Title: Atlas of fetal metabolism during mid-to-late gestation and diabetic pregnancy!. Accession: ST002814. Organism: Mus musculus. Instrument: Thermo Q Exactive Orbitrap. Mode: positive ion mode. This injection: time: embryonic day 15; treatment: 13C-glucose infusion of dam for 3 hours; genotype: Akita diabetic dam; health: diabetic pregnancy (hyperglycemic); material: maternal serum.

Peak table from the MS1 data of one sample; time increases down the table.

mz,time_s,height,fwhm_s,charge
175.001,266,7.0e4,25,-
200.175,266,6.9e4,19,-
204.109,266,6.4e4,35,-
204.082,266,6.2e4,19,-
420.178,266,4.2e4,25,-
204.107,266,4.1e4,19,-
360.067,266,4.0e4,60,-
267.133,266,3.2e4,41,-
340.294,266,2.6e4,22,-
159.027,269,1.9e5,32,-
231.073,269,1.8e5,28,1
341.155,269,1.5e5,22,-
144.147,269,9.9e4,28,-
455.186,269,9.1e4,19,-
205.120,269,7.9e4,22,-
250.103,269,5.5e4,35,-
439.184,269,4.2e4,25,-
117.139,269,3.4e4,32,-
204.147,269,3.0e4,32,-
162.054,269,2.5e4,47,-
250.079,269,2.4e4,32,-
316.294,269,1.7e4,13,-
121.107,272,1.6e5,29,-
121.057,272,1.5e5,28,-
144.083,272,1.2e5,35,-
121.087,272,9.4e4,25,-
121.037,272,8.3e4,31,-
144.122,272,6.4e4,19,-
364.135,272,5.8e4,31,-
168.076,272,5.4e4,44,-
144.057,272,4.2e4,19,-
445.163,272,3.7e4,66,-
371.235,272,3.5e4,59,-
145.049,272,3.4e4,41,-
307.150,272,2.3e4,32,-
86.118,272,2.1e4,25,-
350.191,272,1.8e4,19,-
204.199,275,2.7e5,25,1
122.069,275,1.7e5,35,1
193.094,275,1.3e5,69,-
132.108,275,1.1e5,34,-
209.068,275,5.3e4,69,-
312.110,275,5.1e4,62,-
241.078,275,3.5e4,29,-
127.123,275,3.3e4,25,-
122.060,275,2.8e4,34,-
221.103,275,2.5e4,13,-
197.053,275,2.3e4,34,-
204.047,279,2.3e5,19,-
250.050,279,1.6e5,81,-
102.066,279,1.3e5,41,-
121.056,279,1.2e5,22,-
121.036,279,1.2e5,13,-
121.085,279,1.1e5,31,-
121.076,279,7.3e4,34,-
514.310,279,6.8e4,44,1
231.144,279,6.8e4,25,-
186.112,279,6.7e4,94,-
219.097,279,6.1e4,38,-
121.068,279,6.1e4,41,-
263.195,279,3.8e4,35,-
222.107,279,2.7e4,25,-
154.084,279,2.6e4,38,-
193.154,279,2.5e4,28,-
161.091,279,2.5e4,31,-
169.133,279,2.4e4,31,-
91.286,279,2.2e4,31,-
434.037,279,2.0e4,34,-
90.092,279,1.9e4,63,-
202.118,282,2.5e5,41,1
370.232,282,1.9e5,62,-
204.043,282,1.8e5,25,1
235.164,282,8.8e4,25,-
201.195,282,6.7e4,31,-
85.028,282,6.3e4,25,-
261.120,282,5.3e4,47,-
210.078,282,4.8e4,47,-
176.139,282,4.5e4,34,-
319.053,282,3.7e4,19,-
323.190,282,2.7e4,22,-
413.140,282,2.6e4,22,-
86.088,282,2.5e4,38,-
189.113,282,2.4e4,101,-
190.082,282,2.1e4,50,-
321.200,282,2.1e4,13,-
118.090,285,3.4e5,31,1
118.080,285,1.6e5,31,1
280.138,285,1.5e5,44,1
747.268,285,1.4e5,34,-
118.106,285,1.3e5,16,-
118.093,285,1.1e5,37,-
121.067,285,8.0e4,32,-
172.040,285,6.6e4,16,-
400.181,285,5.9e4,25,-
204.102,285,4.7e4,31,-
204.138,285,3.8e4,35,-
262.127,285,3.6e4,50,-
306.164,285,3.1e4,41,-
416.026,285,3.0e4,31,-
107.967,285,2.7e4,22,-
334.091,285,2.4e4,22,-
395.085,285,2.2e4,32,-
214.078,285,2.2e4,19,-
211.143,285,2.1e4,22,-
318.130,285,2.0e4,22,-
320.180,288,2.3e5,31,1
269.087,288,1.9e5,34,1
150.037,288,1.4e5,22,-
150.076,288,1.2e5,34,-
291.069,288,1.1e5,25,-
286.095,288,9.7e4,19,-
338.136,288,9.3e4,28,-
132.091,288,9.0e4,56,-
132.111,288,8.3e4,31,-
213.075,288,5.8e4,25,-
286.158,288,5.2e4,28,-
172.060,288,4.2e4,40,-
339.140,288,4.0e4,22,-
187.107,288,3.5e4,74,-
194.022,288,3.1e4,16,-
121.053,288,2.9e4,35,-
121.063,288,2.6e4,34,-
121.080,288,2.4e4,22,-
313.113,288,2.2e4,41,-
211.068,291,2.7e5,25,-
119.083,291,2.5e5,34,-
118.095,291,2.1e5,28,-
104.053,291,1.8e5,31,-
361.145,291,1.6e5,37,1
191.093,291,1.3e5,40,-
151.057,291,8.2e4,34,-
227.042,291,4.5e4,25,-
388.188,291,4.4e4,31,-
151.055,291,3.9e4,34,-
319.114,291,3.7e4,31,-
418.137,291,3.5e4,19,-
152.070,291,2.2e4,44,-
118.077,294,2.3e5,31,-
190.090,294,1.9e5,40,-
150.078,294,1.4e5,19,-
130.049,294,9.0e4,49,-
212.072,294,8.3e4,25,-
204.114,294,7.3e4,18,-
748.270,294,6.4e4,41,-
249.060,294,6.0e4,15,-
354.147,294,5.1e4,16,-
164.091,294,4.8e4,81,-
204.142,294,4.6e4,44,-
150.083,294,3.9e4,18,-
204.163,294,3.8e4,19,-
176.128,294,3.6e4,65,-
150.045,294,3.6e4,19,-
102.055,294,3.4e4,65,-
243.052,297,3.1e5,19,1
393.175,297,1.2e5,22,1
150.106,297,1.1e5,31,-
431.167,297,9.7e4,12,-
134.133,297,5.7e4,31,-
765.223,297,4.8e4,25,-
188.097,297,4.2e4,15,-
336.191,297,3.6e4,25,-
74.023,297,1.9e4,19,-
150.071,297,1.8e4,22,-
171.099,297,1.7e4,16,-
144.080,300,2.0e5,31,1
150.010,300,1.4e5,25,-
473.176,300,1.3e5,18,1
159.091,300,1.3e5,31,-
118.065,300,1.3e5,34,-
170.059,300,9.2e4,34,-
341.134,300,8.8e4,22,-
212.103,300,8.8e4,61,-
150.052,300,8.5e4,27,-
375.201,300,7.3e4,15,-
173.128,300,6.8e4,34,-
308.159,300,6.2e4,15,-
820.262,300,6.1e4,15,1
212.082,300,4.3e4,71,-
130.064,300,3.9e4,15,-
263.159,300,3.6e4,15,-
169.058,300,3.2e4,12,-
138.011,300,3.2e4,21,-
142.065,300,2.8e4,15,-
132.119,303,1.4e5,15,-
150.038,303,1.2e5,31,-
205.064,303,1.1e5,24,1
150.008,303,1.0e5,34,-
119.016,303,9.5e4,31,-
205.017,303,9.5e4,25,-
677.209,303,9.2e4,68,1
205.173,303,8.8e4,24,-
204.092,303,7.3e4,24,-
136.042,303,7.1e4,31,-
134.076,303,7.0e4,28,-
218.113,303,6.0e4,33,-
278.170,303,5.6e4,24,-
205.088,303,5.6e4,24,-
192.096,303,5.5e4,46,-
443.227,303,5.2e4,21,-
188.041,303,5.0e4,24,-
188.061,303,4.1e4,15,-
138.037,303,3.6e4,21,-
121.089,303,3.4e4,50,-
143.072,303,3.3e4,27,-
205.081,303,3.2e4,43,-
160.075,303,3.1e4,18,-
138.097,303,2.7e4,15,-
351.165,303,2.6e4,12,-
135.114,303,2.4e4,21,-
118.101,307,3.6e5,19,-
129.066,307,1.4e5,34,-
134.100,307,7.2e4,34,-
134.158,307,6.2e4,22,-
206.094,307,5.6e4,31,-
426.185,307,4.8e4,18,-
199.063,307,4.3e4,31,-
188.138,307,3.7e4,18,-
587.091,307,3.1e4,21,-
212.115,307,2.0e4,18,-
116.107,310,1.3e5,40,-
148.060,310,1.1e5,37,-
353.190,310,7.7e4,21,-
509.114,310,7.2e4,21,-
201.040,310,6.1e4,25,-
571.057,310,3.5e4,12,-
138.072,310,3.0e4,31,-
154.107,310,2.8e4,37,-
98.097,310,2.8e4,34,-
224.185,310,2.4e4,87,-
117.102,310,2.4e4,12,-
197.112,310,1.9e4,21,-
613.171,313,1.5e5,21,1
366.130,313,1.2e5,15,-
213.122,313,1.1e5,68,-
114.055,313,1.1e5,37,-
483.117,313,9.4e4,21,-
157.060,313,8.6e4,28,-
152.047,313,8.6e4,298,-
543.232,313,6.9e4,18,-
838.200,313,5.9e4,49,1
208.059,313,5.8e4,24,-
201.060,313,5.6e4,33,-
428.079,313,4.8e4,21,-
409.135,313,4.0e4,12,-
612.174,313,4.0e4,18,-
205.176,313,3.9e4,43,-
605.184,313,3.8e4,15,-
616.227,313,3.6e4,12,-
339.093,313,3.0e4,12,-
228.195,313,2.8e4,119,-
111.055,313,1.8e4,24,-
623.121,316,2.4e5,27,1
431.063,316,2.4e5,30,1
239.007,316,2.3e5,33,-
409.081,316,1.4e5,21,-
159.076,316,1.4e5,34,-
410.122,316,1.4e5,21,-
540.175,316,1.3e5,18,-
232.094,316,1.0e5,15,-
532.190,316,9.3e4,18,-
509.040,316,7.1e4,30,-
101.060,316,6.6e4,30,-
412.138,316,6.2e4,24,-
295.128,316,5.8e4,28,-
165.031,316,5.7e4,30,-
82.989,316,5.2e4,18,-
634.164,316,5.0e4,33,-
347.120,316,4.8e4,12,-
359.120,316,4.5e4,15,-
336.086,316,4.4e4,12,-
447.036,316,4.2e4,21,-
630.111,316,4.1e4,24,-
558.132,316,4.1e4,12,-
639.093,316,3.9e4,24,-
322.051,316,3.8e4,30,-
443.051,316,3.6e4,12,-
512.097,316,3.6e4,43,-
208.190,316,3.0e4,80,-
244.117,316,2.8e4,80,-
191.110,316,2.7e4,40,-
508.044,316,2.7e4,24,-
186.148,316,2.2e4,25,-
504.322,316,2.2e4,49,-
654.329,316,1.9e4,24,-
420.123,316,1.9e4,18,-
199.169,316,1.8e4,49,-
266.122,316,1.7e4,21,-
188.127,319,3.6e5,33,1
204.133,319,3.0e5,31,1
348.140,319,2.9e5,24,1
645.103,319,2.4e5,33,1
371.156,319,1.9e5,30,1
444.136,319,1.9e5,24,1
279.028,319,1.8e5,30,-
147.112,319,1.7e5,40,-
631.107,319,1.7e5,27,1
201.081,319,1.3e5,15,-
261.143,319,1.3e5,37,-
119.070,319,1.1e5,27,-
439.051,319,1.0e5,30,-
201.044,319,9.0e4,18,-
501.054,319,8.9e4,30,-
201.125,319,8.1e4,15,-
201.086,319,7.3e4,18,-
430.066,319,5.6e4,27,-
301.010,319,5.4e4,62,-
483.044,319,4.6e4,21,-
642.150,319,4.6e4,24,-
469.048,319,3.9e4,12,-
408.085,319,3.9e4,24,-
201.013,319,3.7e4,21,-
382.091,319,3.4e4,21,-
512.144,319,3.2e4,21,-
455.178,319,2.7e4,21,-
342.201,319,2.7e4,62,-
287.014,319,2.6e4,12,-
183.041,319,2.5e4,15,-
246.133,319,2.1e4,52,-
816.218,322,2.3e5,30,1
212.126,322,1.1e5,21,-
201.128,322,1.0e5,33,-
201.018,322,9.1e4,34,-
118.068,322,8.7e4,27,-
194.048,322,5.3e4,30,-
182.102,322,4.7e4,27,-
661.077,322,4.4e4,30,-
186.075,322,3.6e4,30,-
104.082,322,3.3e4,25,-
759.569,322,2.4e4,40,-
212.052,322,2.3e4,46,-
193.133,322,2.2e4,34,-
222.096,325,2.1e5,37,1
676.206,325,1.9e5,61,-
518.174,325,1.5e5,15,-
526.160,325,1.4e5,18,-
653.090,325,7.9e4,30,-
158.044,325,6.6e4,24,-
146.027,325,6.2e4,109,-
306.165,325,5.6e4,21,-
318.110,325,5.5e4,15,-
185.164,325,4.7e4,31,-
317.978,325,4.5e4,18,-
263.123,325,4.1e4,37,-
195.087,325,3.9e4,121,-
604.136,325,3.0e4,18,-
276.154,325,2.8e4,12,-
359.183,325,2.5e4,21,-
217.154,325,2.0e4,21,-
810.597,325,1.9e4,27,-
175.071,328,3.3e5,27,1
124.087,328,2.4e5,43,-
396.107,328,2.4e5,21,-
282.118,328,1.6e5,27,-
204.086,328,1.6e5,40,-
422.103,328,1.5e5,21,-
212.060,328,1.4e5,78,-
292.149,328,1.1e5,21,-
529.217,328,9.4e4,21,1
130.159,328,9.3e4,34,-
171.089,328,7.2e4,34,-
170.067,328,6.7e4,40,-
527.051,328,6.1e4,37,-
259.053,328,5.8e4,27,-
147.047,328,4.7e4,18,-
461.033,328,4.3e4,34,-
525.164,328,3.7e4,12,-
421.106,328,3.7e4,21,-
104.059,328,3.6e4,27,-
500.294,328,3.6e4,21,-
212.137,328,3.4e4,24,-
399.356,328,3.3e4,21,-
282.153,328,3.1e4,12,-
104.083,328,2.9e4,28,-
104.043,328,2.8e4,34,-
238.074,328,1.9e4,18,-
160.966,328,1.8e4,24,-
356.216,331,1.9e5,25,1
212.177,331,1.2e5,22,-
164.073,331,1.2e5,21,-
212.014,331,1.1e5,37,-
339.175,331,1.1e5,25,-
118.050,331,8.4e4,12,-
118.105,331,7.2e4,21,-
127.050,331,7.0e4,25,-
272.088,331,5.2e4,12,-
500.080,331,5.2e4,18,-
170.152,331,4.7e4,25,-
667.085,331,4.4e4,33,-
84.081,331,3.6e4,37,-
168.065,331,3.5e4,25,-
605.027,331,3.0e4,40,-
587.017,331,3.0e4,27,-
119.055,331,2.6e4,12,-
212.053,331,2.3e4,31,-
145.097,331,2.1e4,21,-
118.083,334,2.5e5,21,-
733.252,334,1.7e5,25,1
445.059,334,1.4e5,46,-
212.129,334,1.4e5,31,-
341.172,334,1.0e5,22,-
